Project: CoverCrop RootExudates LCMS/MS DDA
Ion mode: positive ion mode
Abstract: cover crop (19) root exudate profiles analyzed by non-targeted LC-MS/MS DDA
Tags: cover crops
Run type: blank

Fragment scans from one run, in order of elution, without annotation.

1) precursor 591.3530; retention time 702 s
70.9506; 46 / 139.1479; 48 / 166.0569; 100 / 185.1268; 38 / 213.0452; 46 / 249.1853; 84 / 252.1551; 64 / 266.1560; 35 / 283.2613; 35 / 290.0664; 36 / 361.2860; 35 / 364.2895; 51 / 380.1826; 58 / 400.1977; 41 / 466.7129; 49 / 493.8835; 36 / 531.3170; 86 / 531.3430; 67 / 533.3459; 36 / 574.3737; 48 / 574.4255; 35 / 585.7122; 39

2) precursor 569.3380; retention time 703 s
83.0886; 70 / 89.0646; 96 / 151.1446; 55 / 177.1101; 46 / 179.1006; 48 / 195.1193; 48 / 217.0753; 52 / 233.2308; 39 / 247.1360; 59 / 285.3042; 43 / 293.0952; 46 / 313.2510; 45 / 338.9688; 45 / 355.1908; 50 / 356.8172; 89 / 360.2144; 45 / 371.2294; 100 / 462.3493; 48 / 469.4143; 43 / 483.2393; 64 / 529.3073; 41 / 566.9557; 45

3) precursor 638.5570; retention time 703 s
223.1603; 9 / 253.2264; 9 / 255.2277; 44 / 255.2392; 35 / 256.2445; 12 / 281.2494; 50 / 282.2600; 13 / 283.2516; 16 / 283.2704; 100 / 284.2650; 16 / 285.1719; 8 / 309.2784; 55 / 310.2834; 21 / 355.1179; 10 / 386.9241; 8 / 435.2937; 7 / 460.1963; 12 / 506.4784; 8 / 524.3355; 10 / 540.3343; 12 / 552.3685; 8 / 558.3995; 7

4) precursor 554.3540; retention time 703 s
97.1026; 45 / 103.0755; 70 / 117.0868; 92 / 133.0988; 58 / 144.0797; 42 / 153.0992; 40 / 157.0370; 47 / 193.0870; 52 / 226.7425; 38 / 231.0669; 63 / 258.2601; 100 / 275.1089; 100 / 349.2832; 62 / 351.3164; 43 / 354.0588; 40 / 384.2245; 47 / 387.2540; 40 / 492.3360; 40 / 495.2747; 55 / 502.3989; 50 / 511.5234; 53 / 537.3180; 78

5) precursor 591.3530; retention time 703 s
215.1499; 33 / 221.0872; 44 / 221.1171; 27 / 281.2334; 24 / 286.1882; 26 / 287.1542; 24 / 315.2355; 22 / 349.2340; 25 / 363.2136; 26 / 403.2540; 24 / 461.3264; 50 / 463.2488; 27 / 474.9338; 23 / 489.3978; 25 / 490.0969; 25 / 511.0308; 25 / 515.3126; 23 / 517.3965; 24 / 520.5203; 23 / 532.3278; 38 / 534.5350; 27 / 573.4136; 100

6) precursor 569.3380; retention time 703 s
242.0717; 8 / 250.1450; 5 / 269.0930; 5 / 285.9585; 6 / 309.1951; 6 / 328.0581; 11 / 335.1170; 10 / 415.9062; 5 / 442.7787; 19 / 447.4258; 6 / 461.2719; 6 / 469.1019; 6 / 477.9975; 8 / 483.0805; 6 / 484.3636; 16 / 509.3449; 8 / 525.0294; 6 / 535.3104; 6 / 552.3410; 5 / 552.4119; 7 / 566.9026; 9 / 569.3437; 100

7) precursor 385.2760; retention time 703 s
71.0857; 31 / 95.0797; 49 / 109.0997; 54 / 121.0936; 41 / 135.1233; 33 / 152.0377; 31 / 158.9955; 32 / 165.0938; 55 / 166.1847; 49 / 171.1159; 40 / 193.1085; 42 / 205.1292; 49 / 205.2060; 60 / 206.2036; 50 / 246.1106; 36 / 247.2488; 53 / 248.0887; 42 / 297.9782; 100 / 324.1332; 33 / 345.2842; 31 / 357.2303; 38 / 368.2335; 36

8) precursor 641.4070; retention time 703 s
85.0696; 76 / 111.1175; 73 / 123.0763; 79 / 133.0852; 85 / 179.0956; 82 / 217.0829; 76 / 219.0956; 100 / 301.8629; 67 / 351.6867; 67 / 358.2419; 67 / 411.2599; 82 / 500.2828; 94 / 509.3178; 79 / 527.0745; 76 / 557.3690; 91 / 579.1838; 82 / 583.2893; 73 / 599.3420; 76 / 613.3322; 73 / 632.3519; 73 / 632.3903; 73 / 632.5432; 88

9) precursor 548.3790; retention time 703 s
59.0556; 29 / 66.0125; 38 / 81.0710; 23 / 119.0835; 35 / 121.1097; 30 / 123.0879; 34 / 139.0806; 25 / 149.0988; 25 / 233.1812; 22 / 250.1337; 25 / 250.1442; 32 / 275.1705; 24 / 305.2635; 28 / 318.2251; 21 / 336.0385; 25 / 377.2682; 23 / 419.2390; 22 / 420.3236; 24 / 465.3015; 35 / 504.3469; 23 / 507.2941; 100 / 507.3171; 81

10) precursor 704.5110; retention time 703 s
266.1181; 5 / 436.2891; 7 / 466.2836; 6 / 491.3442; 4 / 539.1598; 6 / 563.5032; 100 / 563.5373; 6 / 564.5059; 37 / 607.5253; 5 / 645.3899; 4

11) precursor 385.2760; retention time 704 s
107.0863; 35 / 124.0860; 30 / 135.1185; 30 / 135.1263; 38 / 137.0550; 30 / 138.1433; 59 / 149.0188; 39 / 149.1323; 59 / 149.1687; 35 / 163.1430; 61 / 169.0416; 36 / 169.1088; 59 / 248.2494; 36 / 251.0528; 30 / 251.1286; 58 / 273.1204; 35 / 287.1024; 30 / 289.0279; 41 / 298.1281; 38 / 339.2571; 52 / 344.3554; 43 / 345.3458; 100

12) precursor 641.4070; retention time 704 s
83.0860; 19 / 97.1103; 65 / 114.0918; 22 / 147.1012; 18 / 163.0820; 24 / 173.0942; 18 / 243.1503; 31 / 244.1549; 17 / 255.0681; 20 / 295.1646; 23 / 295.2284; 18 / 355.1868; 36 / 362.3257; 24 / 385.0560; 18 / 392.3198; 20 / 468.3588; 27 / 508.2450; 26 / 513.2673; 34 / 570.3466; 17 / 607.8063; 18 / 607.8362; 100 / 625.5098; 17

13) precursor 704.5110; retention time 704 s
240.2448; 5 / 307.3130; 8 / 416.9193; 5 / 563.5042; 100 / 564.5040; 39 / 565.5126; 7

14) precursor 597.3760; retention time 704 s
89.0652; 15 / 105.0653; 15 / 131.0781; 33 / 155.1855; 16 / 283.1382; 42 / 335.1828; 19 / 338.1815; 15 / 425.3936; 17 / 427.3152; 24 / 439.2145; 16 / 447.2910; 16 / 511.2647; 15 / 521.3577; 15 / 524.0345; 19 / 525.3409; 15 / 525.3713; 100 / 538.3904; 19 / 539.3389; 17 / 554.5323; 33 / 556.2797; 15 / 577.6991; 17 / 580.4719; 15

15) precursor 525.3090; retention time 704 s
83.0907; 63 / 89.0606; 76 / 95.0881; 43 / 109.1093; 39 / 133.0838; 69 / 133.0960; 100 / 137.0649; 58 / 142.0891; 46 / 151.1504; 65 / 159.1213; 45 / 271.1628; 70 / 297.2763; 32 / 299.2596; 32 / 303.1776; 92 / 314.2115; 45 / 327.2155; 41 / 369.8035; 53 / 370.2421; 39 / 385.2290; 32 / 423.2513; 49 / 427.2048; 34 / 461.4245; 35

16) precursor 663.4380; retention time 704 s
123.0743; 42 / 140.0670; 28 / 185.9268; 31 / 223.1112; 32 / 235.1019; 34 / 250.1616; 38 / 281.2528; 76 / 366.3003; 30 / 378.2439; 31 / 386.1484; 28 / 394.2543; 32 / 415.2827; 27 / 421.2337; 100 / 421.3186; 36 / 464.2920; 27 / 476.8064; 36 / 500.7794; 35 / 532.9951; 47 / 534.4242; 29 / 590.3314; 35 / 600.8505; 35 / 605.3821; 34

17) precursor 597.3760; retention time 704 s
113.0664; 76 / 166.0923; 52 / 169.0918; 39 / 175.0640; 39 / 175.0979; 57 / 195.1956; 40 / 205.1390; 37 / 235.1626; 42 / 247.1492; 73 / 268.9978; 39 / 285.1820; 40 / 298.8461; 37 / 323.3109; 42 / 343.1823; 48 / 355.1953; 46 / 387.0567; 45 / 439.3072; 40 / 509.3024; 37 / 549.3613; 49 / 550.3666; 57 / 557.3369; 100 / 579.3463; 40

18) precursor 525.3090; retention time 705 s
123.1176; 34 / 132.0864; 63 / 151.0724; 29 / 177.1084; 59 / 213.0667; 28 / 244.2507; 61 / 257.1121; 26 / 263.1561; 26 / 283.1542; 33 / 293.1379; 100 / 299.2583; 50 / 313.1168; 36 / 327.2069; 38 / 427.2197; 43 / 436.2779; 47 / 465.2659; 33 / 480.2455; 36 / 485.2556; 32 / 485.3164; 53 / 487.3832; 45 / 507.3083; 29 / 508.3175; 28

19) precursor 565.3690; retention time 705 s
105.0752; 35 / 109.0694; 27 / 112.1132; 28 / 137.0606; 27 / 167.0718; 29 / 170.0199; 37 / 177.1143; 25 / 189.0037; 23 / 337.2195; 35 / 365.7805; 32 / 392.3443; 37 / 395.2617; 48 / 442.7900; 32 / 442.8229; 31 / 450.3968; 27 / 475.2123; 36 / 483.3152; 37 / 487.4183; 35 / 505.4251; 29 / 507.2673; 45 / 521.3246; 25 / 565.3707; 100

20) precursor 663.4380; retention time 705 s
101.0574; 34 / 184.0287; 40 / 241.1088; 32 / 250.1744; 40 / 255.1190; 52 / 269.1762; 32 / 281.2461; 40 / 283.2587; 64 / 327.9666; 39 / 344.1617; 68 / 377.3034; 42 / 435.1846; 32 / 455.3677; 34 / 506.3528; 34 / 517.4360; 100 / 581.2144; 37 / 585.4047; 37 / 599.4213; 53 / 620.3598; 66 / 621.1353; 39 / 623.3365; 34 / 645.3981; 42

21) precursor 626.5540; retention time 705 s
129.0922; 8 / 139.1188; 9 / 188.1025; 16 / 255.2374; 17 / 269.2451; 43 / 269.2595; 53 / 283.2445; 12 / 283.2662; 100 / 284.2602; 12 / 284.2691; 9 / 284.2832; 11 / 297.2741; 19 / 298.2778; 19 / 298.2966; 24 / 311.2926; 15 / 427.2118; 9 / 431.2933; 9 / 471.1049; 7 / 505.2621; 9 / 544.9468; 8 / 609.3995; 11 / 609.4981; 9

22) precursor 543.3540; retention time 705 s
161.0173; 11 / 178.0571; 11 / 241.1670; 13 / 280.1023; 14 / 283.2575; 13 / 313.2037; 23 / 315.1237; 14 / 316.2111; 17 / 319.1904; 17 / 333.2361; 12 / 418.9425; 12 / 429.2870; 22 / 459.2981; 12 / 463.1892; 13 / 463.2055; 15 / 469.3723; 11 / 472.3674; 11 / 483.2818; 17 / 485.3345; 14 / 516.2801; 16 / 525.4070; 19 / 543.3618; 100

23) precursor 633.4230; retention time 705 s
112.8884; 21 / 140.0706; 18 / 226.9532; 42 / 252.1003; 30 / 266.8635; 33 / 303.2036; 30 / 316.1961; 25 / 331.1957; 22 / 379.2215; 24 / 395.0732; 35 / 433.3271; 25 / 455.3612; 20 / 475.3401; 26 / 485.3779; 19 / 515.2982; 51 / 519.3588; 22 / 573.4271; 27 / 576.2348; 23 / 598.4105; 24 / 598.4816; 19 / 604.3649; 22 / 633.4200; 100

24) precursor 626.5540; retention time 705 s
89.0581; 10 / 118.0923; 15 / 241.2224; 11 / 255.2275; 43 / 255.2384; 35 / 255.2456; 16 / 268.2943; 14 / 269.2425; 49 / 269.2525; 48 / 269.2647; 24 / 273.1052; 15 / 283.2623; 100 / 283.2723; 27 / 284.2614; 11 / 297.2773; 25 / 298.2932; 22 / 390.3080; 13 / 395.2297; 11 / 511.8846; 12 / 545.4694; 11 / 585.3176; 11 / 587.3904; 14

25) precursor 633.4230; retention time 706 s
115.0774; 41 / 213.1192; 98 / 216.9186; 40 / 221.1205; 38 / 264.1147; 41 / 267.1193; 62 / 273.1694; 40 / 299.1053; 67 / 309.2969; 41 / 321.2452; 38 / 349.3152; 43 / 363.2523; 41 / 388.2213; 48 / 425.1860; 78 / 447.3527; 41 / 461.2534; 43 / 483.3592; 100 / 503.3456; 76 / 547.4803; 78 / 589.3320; 40 / 598.4027; 85 / 616.5118; 100

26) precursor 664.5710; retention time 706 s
221.1116; 17 / 253.1454; 23 / 281.2414; 26 / 281.2564; 57 / 283.2617; 53 / 307.2764; 19 / 309.2789; 80 / 355.1951; 25 / 356.3053; 18 / 384.3176; 17 / 409.0040; 17 / 438.4321; 23 / 465.2656; 21 / 469.3047; 19 / 523.4775; 100 / 536.3045; 22 / 538.0610; 32 / 543.4606; 23 / 545.3474; 20 / 568.9224; 18 / 592.1531; 46 / 648.1721; 20

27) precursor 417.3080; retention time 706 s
95.0793; 27 / 105.0688; 31 / 115.9911; 26 / 149.1279; 28 / 151.0764; 26 / 156.9949; 47 / 163.1119; 55 / 175.1396; 30 / 187.1596; 100 / 204.1873; 66 / 225.1257; 27 / 233.0145; 35 / 243.2116; 28 / 294.2299; 34 / 313.2930; 26 / 335.2672; 28 / 362.2865; 49 / 376.2604; 26 / 377.0043; 36 / 377.2314; 32 / 399.3538; 35 / 400.9816; 28

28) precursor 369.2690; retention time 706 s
93.0670; 36 / 110.1029; 34 / 151.0729; 37 / 163.0685; 36 / 167.0942; 31 / 173.0824; 31 / 180.1157; 29 / 185.0486; 100 / 187.1406; 73 / 193.0841; 33 / 198.0228; 56 / 215.0373; 44 / 217.0809; 34 / 220.1425; 36 / 221.1531; 40 / 261.0718; 29 / 267.1153; 30 / 288.1537; 29 / 313.2036; 30 / 324.3068; 33 / 329.1412; 44 / 329.2115; 34

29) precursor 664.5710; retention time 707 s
135.1153; 56 / 135.1212; 23 / 141.0747; 24 / 281.2427; 97 / 281.2635; 57 / 283.2712; 77 / 289.0655; 27 / 309.2801; 100 / 351.1914; 25 / 365.2645; 25 / 385.1496; 24 / 392.2631; 28 / 422.3828; 31 / 425.1618; 38 / 473.8313; 25 / 477.3254; 24 / 532.3050; 25 / 577.3901; 49 / 581.6607; 25 / 625.2615; 24 / 646.3627; 42 / 653.9868; 25

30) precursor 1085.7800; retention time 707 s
133.0311; 36 / 292.1522; 32 / 305.0108; 32 / 616.9255; 41 / 764.9320; 39 / 808.8408; 52 / 827.9727; 34 / 860.0033; 37 / 916.9713; 100 / 921.3853; 36 / 942.9285; 66 / 948.3275; 41 / 955.3227; 82 / 1004.9562; 68 / 1044.8831; 79 / 1046.9510; 36 / 1066.0184; 32 / 1069.5812; 43

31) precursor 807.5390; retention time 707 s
107.0483; 2 / 197.2181; 1 / 309.2766; 1 / 375.7327; 2 / 419.2683; 1 / 452.6707; 1 / 455.3495; 1 / 480.5313; 1 / 487.3390; 1 / 493.3098; 1 / 543.8794; 1 / 549.1976; 1 / 571.2596; 3 / 576.4053; 1 / 631.9442; 1 / 653.3772; 1 / 660.4565; 1 / 662.3806; 2 / 740.2391; 1 / 748.4334; 1 / 773.2514; 1 / 807.5471; 100

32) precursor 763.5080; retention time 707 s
233.1858; 3 / 234.1539; 1 / 311.2967; 2 / 315.0835; 2 / 331.0508; 1 / 349.1715; 2 / 353.1980; 1 / 378.1893; 2 / 399.2048; 1 / 408.9828; 1 / 416.3227; 1 / 576.7674; 2 / 595.2611; 2 / 661.8214; 1 / 677.4775; 6 / 703.4783; 1 / 704.4283; 1 / 745.2553; 1 / 746.4698; 2 / 747.3824; 1 / 754.2578; 1 / 763.5172; 100

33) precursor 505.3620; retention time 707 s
95.0915; 62 / 177.1384; 43 / 181.0861; 50 / 224.0955; 78 / 250.1458; 43 / 305.2938; 48 / 347.2906; 52 / 348.2944; 53 / 397.3498; 62 / 400.4327; 47 / 402.2707; 88 / 417.3577; 76 / 424.4485; 66 / 429.2827; 64 / 445.3558; 74 / 445.3796; 45 / 447.3395; 78 / 447.3998; 64 / 464.2943; 47 / 465.3029; 100 / 478.0285; 45 / 488.3454; 47

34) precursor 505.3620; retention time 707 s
112.1176; 38 / 216.1728; 22 / 240.1561; 22 / 244.1830; 21 / 270.2274; 35 / 305.1737; 24 / 325.2735; 28 / 347.2621; 26 / 371.1846; 45 / 385.2738; 22 / 392.3340; 30 / 399.2727; 21 / 431.3565; 39 / 443.3131; 23 / 445.3616; 100 / 447.3876; 21 / 448.2784; 31 / 461.0571; 26 / 461.3932; 41 / 464.2751; 21 / 469.3734; 21 / 487.4182; 31

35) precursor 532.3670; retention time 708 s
59.0498; 21 / 117.0906; 18 / 117.0973; 13 / 189.1393; 24 / 203.1219; 9 / 207.1049; 19 / 250.1772; 23 / 259.1686; 10 / 269.2617; 9 / 319.2718; 10 / 327.1436; 11 / 390.2264; 11 / 391.2812; 25 / 399.1621; 12 / 475.2595; 10 / 491.3168; 13 / 492.2965; 9 / 514.3985; 12 / 515.3765; 19 / 515.4762; 13 / 518.1268; 10 / 532.3657; 100

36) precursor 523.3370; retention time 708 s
129.1119; 15 / 135.1276; 15 / 147.1057; 15 / 211.0939; 100 / 212.0943; 21 / 221.1507; 12 / 240.2550; 12 / 240.2714; 27 / 240.2848; 13 / 274.1652; 13 / 313.2438; 24 / 313.2786; 76 / 313.2937; 15 / 355.2766; 13 / 364.3806; 23 / 369.2012; 34 / 396.3842; 13 / 409.2927; 22 / 441.8016; 14 / 483.3325; 20 / 483.3626; 48 / 493.3668; 29

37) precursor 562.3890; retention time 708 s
135.1222; 49 / 156.0846; 43 / 163.9991; 36 / 191.1803; 27 / 239.1465; 28 / 278.1707; 100 / 278.1835; 83 / 280.1804; 27 / 285.2477; 38 / 287.1304; 28 / 293.0622; 33 / 298.1025; 29 / 309.2171; 56 / 333.2426; 28 / 392.2600; 55 / 437.4120; 33 / 475.2960; 28 / 502.4072; 30 / 506.3931; 36 / 517.3521; 49 / 523.3034; 44 / 544.4139; 27

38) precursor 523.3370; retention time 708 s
101.0598; 8 / 109.0310; 7 / 109.1041; 8 / 141.1293; 7 / 147.1091; 7 / 189.1757; 9 / 197.0838; 10 / 207.1074; 8 / 209.1186; 7 / 211.0970; 100 / 245.1153; 8 / 249.1473; 7 / 313.2734; 26 / 378.3729; 9 / 381.2887; 7 / 397.1428; 24 / 397.7169; 7 / 406.3286; 8 / 434.0352; 11 / 483.1380; 11 / 505.3880; 8 / 523.3311; 25

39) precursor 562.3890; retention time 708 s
95.0821; 17 / 99.0884; 53 / 137.1350; 18 / 247.0302; 17 / 247.1130; 17 / 252.2469; 17 / 267.1307; 26 / 278.1663; 25 / 278.1837; 100 / 313.2718; 26 / 401.3515; 39 / 413.3045; 18 / 419.2760; 17 / 439.7980; 21 / 442.2106; 19 / 445.3491; 24 / 458.4241; 20 / 460.3206; 17 / 482.8383; 26 / 504.3469; 19 / 544.4531; 21 / 545.4513; 17

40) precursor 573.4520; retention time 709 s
236.1397; 100 / 237.1373; 4 / 377.3245; 5 / 513.4352; 8 / 514.4484; 7

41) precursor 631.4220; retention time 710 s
143.1057; 46 / 188.1044; 63 / 203.1825; 50 / 213.1194; 46 / 227.1145; 56 / 227.1370; 56 / 255.1302; 50 / 279.1841; 60 / 291.1705; 90 / 301.2518; 48 / 333.1815; 63 / 404.3407; 52 / 448.0135; 48 / 455.3438; 48 / 457.0533; 100 / 469.3581; 58 / 526.3576; 60 / 571.4014; 100 / 572.2725; 48 / 575.4235; 50 / 595.5233; 63 / 614.4721; 56

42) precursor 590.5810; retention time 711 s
112.1119; 24 / 177.0556; 26 / 181.0853; 23 / 203.1881; 23 / 261.2231; 26 / 281.2928; 100 / 282.2676; 24 / 285.2459; 32 / 287.1585; 36 / 293.1373; 24 / 309.3310; 57 / 310.3336; 32 / 311.3195; 29 / 323.1826; 26 / 338.1649; 24 / 444.1400; 23 / 490.4212; 30 / 545.4254; 27 / 549.2727; 24 / 550.3146; 50 / 554.3867; 26 / 554.8796; 57

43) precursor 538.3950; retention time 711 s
111.1132; 7 / 121.1017; 12 / 151.1529; 15 / 163.1099; 17 / 166.1241; 8 / 175.0021; 7 / 177.1222; 8 / 201.0591; 9 / 201.1570; 7 / 205.0854; 11 / 223.1680; 12 / 245.0780; 7 / 248.1799; 7 / 251.0600; 9 / 257.2534; 12 / 283.2640; 100 / 284.2642; 25 / 296.1398; 9 / 425.2648; 11 / 479.3122; 13 / 497.3190; 19 / 497.3745; 15

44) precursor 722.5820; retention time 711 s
128.0835; 56 / 319.1306; 56 / 323.1338; 62 / 354.9055; 58 / 387.9812; 58 / 406.7705; 100 / 427.3013; 54 / 434.2863; 80 / 466.3696; 82 / 495.4435; 66 / 496.4605; 58 / 509.4167; 56 / 512.4080; 66 / 524.3049; 58 / 555.4260; 50 / 579.6130; 68 / 604.4583; 56 / 604.5131; 72 / 605.3534; 60 / 674.4651; 64 / 682.3887; 52 / 705.4321; 80

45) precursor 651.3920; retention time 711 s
207.1017; 13 / 231.2150; 14 / 237.1505; 16 / 259.8297; 14 / 283.2698; 26 / 309.2760; 19 / 412.8382; 14 / 463.2654; 15 / 472.7765; 17 / 500.0793; 18 / 512.3368; 13 / 543.4287; 14 / 549.4069; 23 / 552.5342; 14 / 554.8840; 16 / 583.2380; 13 / 591.4009; 21 / 593.3594; 15 / 608.3443; 19 / 609.0359; 16 / 642.8998; 14 / 651.3905; 100

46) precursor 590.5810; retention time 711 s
100.1035; 24 / 247.1286; 25 / 281.3160; 53 / 282.2999; 24 / 301.0887; 25 / 309.3313; 42 / 317.0069; 22 / 377.2995; 44 / 401.2967; 22 / 404.3484; 24 / 409.3192; 100 / 433.4728; 21 / 444.9585; 26 / 467.1716; 28 / 501.3955; 23 / 529.4377; 21 / 543.3362; 43 / 553.4182; 85 / 554.8755; 24 / 556.3692; 85 / 560.8576; 38 / 563.9740; 22

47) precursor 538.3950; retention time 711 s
95.0916; 23 / 97.0418; 20 / 109.0997; 14 / 138.0670; 43 / 156.1357; 16 / 177.1197; 13 / 206.0967; 13 / 227.1238; 15 / 283.2588; 100 / 283.2790; 62 / 284.2666; 45 / 311.3140; 17 / 368.3186; 15 / 392.0536; 13 / 399.9944; 15 / 457.2478; 16 / 478.2846; 17 / 497.3023; 14 / 499.3588; 15 / 513.6117; 22 / 523.4307; 22 / 538.3996; 20

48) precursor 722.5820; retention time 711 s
100.1036; 56 / 133.0988; 74 / 210.1301; 58 / 219.1418; 58 / 262.1242; 47 / 263.2045; 79 / 278.1760; 63 / 285.2524; 51 / 384.0350; 70 / 420.7184; 47 / 432.0767; 77 / 449.0800; 47 / 453.1208; 47 / 467.2645; 49 / 480.1885; 53 / 538.3162; 80 / 538.3304; 53 / 547.3668; 100 / 662.4069; 49 / 671.8696; 58 / 705.4548; 58 / 714.8713; 53

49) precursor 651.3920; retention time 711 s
151.0600; 69 / 160.1415; 54 / 175.1147; 50 / 202.1143; 50 / 236.1615; 67 / 245.2071; 83 / 269.2507; 100 / 283.2681; 83 / 284.2832; 48 / 295.2699; 54 / 332.1937; 75 / 348.2942; 46 / 365.1849; 96 / 380.0244; 69 / 385.3428; 54 / 386.2980; 46 / 491.3382; 91 / 521.8000; 92 / 555.1120; 71 / 617.4671; 48 / 618.3560; 52 / 619.3992; 58

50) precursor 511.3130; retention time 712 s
89.0667; 52 / 105.0766; 54 / 121.1109; 69 / 147.1025; 41 / 158.0172; 41 / 177.1210; 43 / 181.1265; 37 / 183.1206; 39 / 229.2842; 72 / 246.2470; 37 / 250.9103; 43 / 256.2610; 72 / 267.0591; 37 / 311.1631; 52 / 415.2813; 76 / 416.2852; 44 / 451.2307; 69 / 470.0306; 44 / 470.3169; 44 / 471.2921; 100 / 471.3368; 59 / 477.3522; 43

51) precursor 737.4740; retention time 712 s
160.0918; 2 / 250.0296; 2 / 257.0329; 2 / 310.2874; 2 / 312.1781; 2 / 386.2375; 2 / 393.7445; 2 / 400.2837; 2 / 423.0564; 4 / 462.3566; 2 / 486.9066; 2 / 491.1671; 3 / 595.5261; 2 / 621.3277; 4 / 635.4195; 2 / 640.5043; 2 / 645.4642; 2 / 677.4606; 2 / 692.8074; 2 / 697.4084; 2 / 720.4912; 2 / 737.4797; 100

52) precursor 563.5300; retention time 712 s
125.0561; 48 / 160.1142; 48 / 174.9668; 50 / 209.1535; 78 / 216.0712; 48 / 241.1340; 78 / 251.1691; 96 / 279.1209; 48 / 324.0836; 82 / 340.3268; 48 / 345.2401; 70 / 387.1858; 50 / 419.3292; 60 / 441.7895; 100 / 450.2731; 48 / 464.2993; 90 / 503.3750; 92 / 522.3750; 48 / 522.4028; 68 / 523.3036; 80 / 523.3244; 52 / 554.3898; 88

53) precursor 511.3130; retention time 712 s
119.0823; 68 / 134.0932; 81 / 181.1302; 78 / 191.0898; 78 / 208.0735; 76 / 258.2349; 65 / 283.1656; 65 / 292.1201; 76 / 301.1647; 59 / 309.1924; 70 / 318.1590; 65 / 319.0958; 89 / 351.0670; 73 / 369.0276; 62 / 374.2061; 73 / 377.3687; 84 / 403.3346; 100 / 445.8571; 87 / 451.2316; 73 / 453.3282; 100 / 470.5639; 62 / 493.2131; 65

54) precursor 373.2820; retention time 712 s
73.0474; 14 / 73.0540; 14 / 74.0492; 6 / 103.0409; 6 / 153.0538; 10 / 176.1374; 5 / 184.9066; 6 / 211.0848; 6 / 221.1519; 8 / 252.9623; 10 / 266.9995; 100 / 267.9875; 6 / 267.9976; 30 / 268.0149; 11 / 268.9944; 19 / 270.0100; 17 / 283.0514; 22 / 292.8824; 5 / 333.3208; 7 / 339.0348; 12 / 355.0702; 9 / 355.0884; 12

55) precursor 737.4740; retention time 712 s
133.0967; 3 / 163.1095; 2 / 190.1305; 2 / 331.6870; 2 / 397.8055; 2 / 402.9556; 2 / 460.8605; 2 / 467.1895; 2 / 477.3419; 2 / 495.2936; 2 / 506.4335; 3 / 506.7683; 2 / 529.3417; 4 / 538.2851; 2 / 626.0643; 2 / 644.9905; 2 / 660.1832; 3 / 663.3912; 2 / 678.3476; 2 / 688.9343; 2 / 692.0038; 3 / 737.4838; 100

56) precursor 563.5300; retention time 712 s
97.1017; 26 / 109.0578; 23 / 123.1187; 59 / 167.9150; 25 / 247.1353; 26 / 289.1874; 27 / 295.1237; 23 / 310.3140; 27 / 311.1409; 27 / 363.2172; 26 / 393.3438; 23 / 441.7967; 100 / 441.8134; 100 / 441.8317; 32 / 448.3144; 26 / 449.3486; 24 / 482.4620; 23 / 489.3461; 26 / 492.3311; 43 / 519.4080; 36 / 543.6752; 26 / 546.7338; 31

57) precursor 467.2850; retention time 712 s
81.0827; 28 / 89.0620; 38 / 133.1019; 28 / 139.0758; 44 / 149.1423; 100 / 161.1350; 38 / 167.1692; 37 / 181.0913; 28 / 187.0385; 35 / 207.1436; 55 / 244.9112; 31 / 254.8652; 62 / 266.2148; 39 / 272.9848; 35 / 307.2401; 46 / 351.2225; 39 / 360.2719; 54 / 371.2647; 28 / 409.2975; 48 / 426.3644; 35 / 427.2034; 44 / 449.2964; 55

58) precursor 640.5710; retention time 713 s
255.2329; 11 / 283.2636; 100 / 284.2682; 9 / 311.2961; 8

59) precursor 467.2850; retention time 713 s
81.0764; 65 / 133.0866; 50 / 147.1118; 50 / 149.1310; 46 / 184.8920; 60 / 225.1661; 81 / 230.9621; 40 / 237.1124; 56 / 254.8127; 69 / 279.9481; 58 / 307.0199; 46 / 327.1165; 50 / 339.1227; 46 / 351.2254; 100 / 379.1680; 46 / 385.8638; 54 / 386.1733; 46 / 421.1962; 42 / 426.3054; 48 / 427.3092; 42 / 438.8788; 52 / 440.3291; 44

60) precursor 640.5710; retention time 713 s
255.2334; 11 / 283.2642; 100 / 284.2682; 12 / 311.2955; 12
